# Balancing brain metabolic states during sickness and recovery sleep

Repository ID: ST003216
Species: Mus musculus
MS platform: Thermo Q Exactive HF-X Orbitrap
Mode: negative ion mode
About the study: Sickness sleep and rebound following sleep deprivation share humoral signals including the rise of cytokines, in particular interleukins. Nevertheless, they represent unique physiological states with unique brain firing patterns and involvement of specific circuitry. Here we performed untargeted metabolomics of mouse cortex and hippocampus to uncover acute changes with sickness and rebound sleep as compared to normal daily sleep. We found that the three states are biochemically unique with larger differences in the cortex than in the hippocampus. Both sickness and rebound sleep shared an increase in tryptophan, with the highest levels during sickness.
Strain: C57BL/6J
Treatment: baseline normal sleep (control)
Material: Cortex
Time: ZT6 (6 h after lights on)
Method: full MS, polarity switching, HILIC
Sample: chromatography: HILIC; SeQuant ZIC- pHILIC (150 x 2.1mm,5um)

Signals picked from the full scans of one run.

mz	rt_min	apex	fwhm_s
143.0362	2.91	3.2e5	7
147.0310	2.91	3.2e5	12
187.0736	2.91	3.1e5	10
174.0671	2.91	3.0e5	11
203.0937	2.91	3.0e5	9
119.0249	2.91	2.9e5	10
223.0737	2.91	2.9e5	13
230.1046	2.91	2.8e5	8
82.0410	2.93	4.6e6	11
145.0519	2.93	4.4e6	11
132.0566	2.93	4.1e6	12
120.0566	2.93	3.7e6	12
208.0648	2.93	3.3e6	6
92.0254	2.93	3.2e6	12
130.0409	2.93	2.8e6	12
105.0457	2.93	2.5e6	13
131.0362	2.93	2.4e6	12
163.0625	2.93	2.2e6	13
136.0515	2.93	2.0e6	12
147.0673	2.93	2.0e6	6
186.0784	2.93	1.9e6	13
118.0410	2.93	1.9e6	12
148.0515	2.93	1.9e6	12
134.0359	2.93	1.9e6	12
157.0520	2.93	1.9e6	12
81.0458	2.93	1.7e6	7
122.0359	2.93	1.6e6	11
111.0563	2.93	1.5e6	13
159.0676	2.93	1.5e6	12
172.0628	2.93	1.4e6	12
110.0359	2.93	1.4e6	13
138.0671	2.93	1.4e6	11
150.0671	2.93	1.3e6	13
68.0141	2.93	1.2e6	6
97.0406	2.93	1.1e6	11
173.0831	2.93	1.1e6	13
126.0308	2.93	1.0e6	30
82.0298	2.93	1.0e6	12
177.0781	2.93	9.9e5	13
135.0675	2.93	9.3e5	12
134.0597	2.93	9.2e5	11
146.0723	2.93	9.1e5	12
99.0199	2.93	9.1e5	11
104.0254	2.93	8.9e5	8
162.0784	2.93	8.8e5	12
175.0625	2.93	8.5e5	13
96.0566	2.93	8.5e5	13
162.0672	2.93	8.3e5	15
161.0832	2.93	8.2e5	12
144.0566	2.93	8.0e5	12
116.0253	2.93	8.0e5	13
86.0247	2.93	7.9e5	26
71.0138	2.93	7.8e5	21
134.0722	2.93	7.7e5	12
189.0782	2.93	7.6e5	13
108.0566	2.93	7.2e5	15
108.0202	2.93	7.2e5	9
225.0892	2.93	6.9e5	15
123.0675	2.93	6.8e5	15
69.0094	2.93	6.1e5	17
66.0097	2.93	6.0e5	3
93.0093	2.93	6.0e5	12
149.0467	2.93	6.0e5	12
174.0784	2.93	5.8e5	12
241.9962	2.93	5.5e5	4
67.0301	2.93	5.3e5	7
202.0734	2.93	5.3e5	11
65.9984	2.93	5.1e5	9
190.0734	2.93	4.8e5	12
146.0359	2.93	4.6e5	12
112.9992	2.93	4.6e5	19
173.0462	2.93	4.6e5	7
161.0467	2.93	4.5e5	7
152.0464	2.93	4.4e5	13
160.0625	2.93	4.3e5	13
227.1047	2.93	4.2e5	12
158.0470	2.93	4.1e5	12
204.0889	2.93	4.1e5	12
97.0042	2.93	3.8e5	6
160.0515	2.93	3.8e5	12
84.0284	2.93	3.6e5	17
135.0311	2.93	3.6e5	13
239.1051	2.93	3.4e5	11
80.0254	2.93	3.4e5	8
211.0737	2.93	3.3e5	7
191.0937	2.93	3.3e5	12
252.1003	2.93	3.2e5	18
150.0308	2.93	3.2e5	9
138.0307	2.93	3.2e5	12
137.0468	2.93	3.1e5	7
142.0409	2.93	2.9e5	8
215.1044	2.93	2.9e5	9
96.0090	2.93	2.8e5	27
199.0737	2.93	2.8e5	10
87.0086	2.95	3.2e6	9
147.0675	2.95	2.1e6	9
452.2785	2.95	1.2e6	4
582.3418	2.95	8.9e5	4
117.0192	2.95	8.6e5	56
308.1631	2.95	8.1e5	4
308.0540	2.95	7.0e5	4
572.2190	2.95	6.5e5	4
584.3576	2.95	6.2e5	4
261.1342	2.95	6.1e5	3
437.2671	2.95	6.0e5	4
125.0243	2.95	3.8e5	7
139.0399	2.95	3.0e5	22
158.0821	2.95	2.8e5	9
242.9828	2.96	4.3e6	3
137.0355	2.96	4.0e6	3
186.1135	2.96	3.7e6	3
217.1192	2.96	3.6e6	3
129.0556	2.96	3.1e6	4
556.3258	2.96	2.9e6	4
199.5951	2.96	2.8e6	3
359.0302	2.96	2.6e6	4
143.0348	2.96	2.5e6	4
409.2360	2.96	2.5e6	4
111.0087	2.96	2.3e6	4
111.0199	2.96	2.1e6	4
110.9579	2.96	1.9e6	3
99.0087	2.96	1.8e6	4
133.0869	2.96	1.8e6	4
143.0712	2.96	1.6e6	6
180.0336	2.96	1.5e6	3
329.0196	2.96	1.4e6	6
435.2516	2.96	1.3e6	6
258.1458	2.96	1.3e6	3
95.0250	2.96	1.3e6	10
145.0505	2.96	1.2e6	10
131.0712	2.96	1.1e6	4
170.0822	2.96	1.1e6	4
131.0349	2.96	9.9e5	4
209.0018	2.96	9.8e5	3
227.2016	2.96	9.5e5	67
122.0722	2.96	9.3e5	4
113.0243	2.96	8.8e5	4
167.0019	2.96	8.4e5	6
156.0666	2.96	7.9e5	3
185.0454	2.96	7.5e5	4
293.1505	2.96	6.9e5	7
159.1026	2.96	6.9e5	7
226.1084	2.96	6.6e5	4
188.0569	2.96	6.1e5	6
469.1007	2.96	5.9e5	4
215.0923	2.96	5.9e5	4
99.0451	2.96	5.4e5	13
201.1244	2.96	5.4e5	4
165.0780	2.96	5.3e5	13
119.0613	2.96	5.2e5	13
93.0457	2.96	5.2e5	4
145.0869	2.96	4.7e5	4
231.1350	2.96	4.6e5	7
251.1041	2.96	4.5e5	7
156.0301	2.96	4.4e5	6
100.0040	2.96	4.3e5	4
83.0138	2.96	4.0e5	7
199.0611	2.96	3.9e5	7
201.0768	2.96	3.8e5	4
145.0141	2.96	3.7e5	7
141.0556	2.96	3.3e5	8
112.0403	2.96	3.3e5	8
165.0556	2.96	3.2e5	4
228.0889	2.96	3.1e5	16
97.0294	2.96	2.9e5	6
129.0920	2.98	2.3e6	8
130.0508	2.98	2.0e6	4
134.0471	2.98	1.4e6	4
236.0047	2.98	1.2e6	3
101.0243	2.98	1.0e6	64
151.0512	2.98	8.9e5	6
306.0765	2.98	8.4e5	3
88.0404	2.98	6.3e5	7
189.0339	2.98	5.0e5	4
312.1557	2.98	4.5e5	3
470.1965	2.98	4.4e5	3
241.0831	2.98	4.0e5	3
151.0165	2.98	4.0e5	3
103.9988	2.98	3.0e5	16
115.0763	3.00	4.7e6	13
143.1076	3.00	3.4e6	9
432.1808	3.00	1.3e6	4
128.0352	3.00	1.2e6	22
917.4801	3.00	8.7e5	7
281.0989	3.00	3.2e5	4
378.2414	3.02	2.2e6	7
91.0285	3.02	1.5e6	4
376.2257	3.02	3.9e5	7
93.0345	3.04	3.9e6	11
166.0510	3.04	3.0e5	16
129.0920	3.08	2.4e6	4
84.0090	3.08	1.1e6	6
94.9902	3.08	2.8e5	7
89.0226	3.10	2.3e6	9
89.0315	3.10	1.8e6	9
191.0196	3.10	1.6e6	8
171.1389	3.11	1.7e6	237
106.0409	3.13	3.7e6	6
96.9695	3.13	1.6e6	76
93.0344	3.15	4.1e6	10
84.0090	3.15	1.1e6	7
91.0300	3.15	4.7e5	7
253.2172	3.15	4.4e5	64
309.1125	3.15	3.8e5	21
121.0294	3.17	4.5e6	8
89.0175	3.17	2.8e6	11
129.0920	3.17	2.7e6	33
89.0395	3.17	4.9e5	6
138.0195	3.19	3.6e6	40
143.1076	3.19	3.6e6	9
187.0418	3.21	1.8e6	8
89.0310	3.23	3.3e6	10
129.0192	3.23	2.3e6	13
93.0344	3.26	4.1e6	9
89.0175	3.30	3.8e6	10
143.1076	3.30	3.2e6	10
89.0321	3.30	1.2e6	4
353.1452	3.32	1.2e6	11
281.0988	3.32	2.8e5	12
121.0293	3.34	4.4e6	10
87.0452	3.34	3.9e6	21
111.0198	3.36	2.2e6	6
143.1076	3.40	3.6e6	10
290.0628	3.40	2.8e5	9
156.9633	3.41	1.8e6	15
93.0344	3.43	4.0e6	17
111.0199	3.43	3.5e6	8
236.0047	3.43	7.9e5	20
273.0762	3.45	1.1e6	17
166.9936	3.47	1.6e6	172
146.9658	3.47	3.1e5	11
89.2694	3.51	1.1e6	4
88.7802	3.51	1.0e6	4
289.0371	3.53	4.5e5	19
109.0405	3.54	1.4e6	4
83.0250	3.54	1.3e6	6
84.0090	3.54	1.2e6	34
107.0362	3.54	9.8e5	10
92.0252	3.54	8.2e5	8
132.0565	3.54	7.1e5	15
160.0614	3.58	5.0e5	15
186.0454	3.60	2.9e6	11
76.9700	3.60	6.5e5	84
120.0566	3.60	3.6e5	18
141.0920	3.60	2.9e5	8
288.9859	3.62	3.5e5	12
178.0178	3.66	1.6e6	12
377.0406	3.66	4.9e5	13
198.9542	3.68	3.2e5	28
270.9754	3.68	2.8e5	18
143.1076	3.69	3.2e6	15
89.0170	3.71	2.7e6	8
223.1186	3.71	3.5e5	12
89.0313	3.73	3.1e6	7
129.0192	3.73	2.7e6	22
121.0293	3.77	4.3e6	16
103.0399	3.81	1.8e6	11
91.0294	3.81	9.2e5	6
93.0345	3.83	4.0e6	19
106.0409	3.83	3.8e6	5
138.0195	3.83	3.4e6	11
82.0410	3.83	4.0e5	6
125.0243	3.83	3.6e5	17
85.0295	3.85	1.1e6	47
96.9695	3.88	1.5e6	15
121.0294	3.92	4.5e6	10
138.0195	3.92	3.7e6	7
143.1076	3.92	3.6e6	12
239.0438	3.92	9.8e5	15
129.0192	3.94	3.8e6	14
73.0294	3.94	2.3e6	20
128.0352	3.94	1.7e6	56
91.0301	3.94	8.7e5	6
132.0566	3.94	7.5e5	7
145.0518	3.94	4.5e5	6
120.0566	3.94	4.5e5	10
148.0515	3.94	3.9e5	7
133.0519	3.94	3.7e5	7
105.0457	3.94	3.4e5	6
119.0348	3.96	3.6e5	33
169.0175	3.98	2.0e6	8
151.0399	3.98	7.1e5	28
101.0243	3.98	7.1e5	7
417.1167	4.00	1.6e6	14
134.0597	4.00	5.5e5	7
134.0339	4.00	4.6e5	10
166.9935	4.03	1.1e6	34
477.1772	4.05	1.1e6	20
134.0435	4.05	4.3e5	13
93.0345	4.07	3.9e6	7
533.1863	4.07	3.5e6	12
129.0920	4.07	2.8e6	30
541.1720	4.07	2.2e6	16
135.0441	4.07	2.0e6	16
96.9695	4.07	1.6e6	52
107.0362	4.07	1.0e6	6
288.0713	4.07	4.7e5	21
637.1603	4.07	3.7e5	15
312.0949	4.07	3.7e5	13
94.9901	4.07	3.1e5	16
143.1076	4.09	3.7e6	11
540.1758	4.09	5.3e5	13
555.1683	4.09	2.9e5	12
279.1634	4.09	2.8e5	121
131.0349	4.11	3.3e5	88
121.0294	4.13	4.6e6	12
109.0406	4.13	1.2e6	7
85.0294	4.13	1.2e6	12
115.0399	4.13	1.1e6	133
91.0300	4.13	8.8e5	4
92.0254	4.13	7.6e5	12
466.1020	4.13	6.2e5	19
82.0410	4.13	6.1e5	8
76.9700	4.13	5.7e5	20
132.0566	4.13	5.2e5	9
140.9862	4.13	4.9e5	12
145.0519	4.13	4.6e5	10
120.0566	4.13	4.0e5	9
148.0515	4.13	3.9e5	8
111.0563	4.13	3.5e5	11
163.0625	4.13	3.1e5	13
110.0359	4.13	3.1e5	11
130.0409	4.13	2.9e5	9
81.0457	4.13	2.8e5	9
138.0195	4.15	3.9e6	19
448.0404	4.15	7.8e5	25
129.0193	4.16	4.5e6	13
219.1753	4.16	2.9e6	13
128.0352	4.16	2.0e6	13
152.0022	4.16	9.8e5	10
91.0301	4.18	5.3e5	7
134.0507	4.18	4.9e5	12
191.0197	4.20	4.4e6	9
133.0519	4.20	3.0e5	10
129.0920	4.22	2.7e6	6
76.9700	4.22	5.6e5	5
129.0193	4.24	4.7e6	8
93.0345	4.24	3.9e6	23
255.2329	4.24	3.5e6	32
84.0090	4.24	1.2e6	64
93.0013	4.24	7.7e5	131
101.0243	4.24	7.3e5	133
372.9706	4.24	3.9e5	16
134.0366	4.26	3.2e5	19
116.0352	4.30	3.4e5	16
138.0195	4.31	4.0e6	50
157.1232	4.33	4.7e6	77
129.0920	4.33	2.6e6	8
73.0294	4.33	2.3e6	35
315.0850	4.33	8.6e5	17
294.9932	4.33	5.9e5	50
235.0393	4.33	4.6e5	14
135.0662	4.35	3.9e6	5
91.0400	4.35	2.1e6	6
112.0515	4.35	2.1e6	16
285.0743	4.37	9.4e5	17
101.0607	4.47	4.7e6	7
87.0451	4.47	4.6e6	44
89.0244	4.47	4.1e6	27
143.1076	4.47	3.6e6	25
129.0920	4.47	2.7e6	7
76.9700	4.47	5.6e5	28
78.9590	4.47	3.7e5	95
106.0409	4.48	3.8e6	8
112.9855	4.48	8.9e5	36
124.9912	4.48	4.5e5	3
155.0097	4.50	4.8e5	14
121.0294	4.52	4.4e6	5
69.0345	4.52	5.7e5	6
94.9901	4.52	3.2e5	14
85.0294	4.54	2.1e6	24
239.0399	4.54	1.4e6	19
135.9449	4.54	9.6e5	42
71.0138	4.56	7.7e5	26
161.0625	4.56	5.2e5	10
129.0920	4.58	2.8e6	9
237.1244	4.58	2.4e6	39
335.0790	4.58	6.2e5	20
135.0626	4.58	6.1e5	12
354.1398	4.58	4.0e5	21
383.0993	4.58	3.1e5	10
73.0294	4.60	2.2e6	7
278.1291	4.60	1.2e6	15
423.1850	4.60	4.4e5	10
238.0435	4.60	3.4e5	21
171.0428	4.60	2.9e5	9
147.0297	4.60	2.9e5	68
101.0607	4.62	4.7e6	9
93.0345	4.62	3.9e6	8
143.1076	4.62	3.3e6	4
85.0294	4.62	2.4e6	13
177.0223	4.62	4.0e5	15
79.9573	4.62	3.6e5	6
195.0873	4.62	3.0e5	11
107.0362	4.63	4.7e6	4
109.0406	4.63	3.9e6	4
219.1753	4.63	2.9e6	28
132.0567	4.63	2.6e6	4
121.0519	4.63	1.9e6	4
91.0301	4.63	1.6e6	4
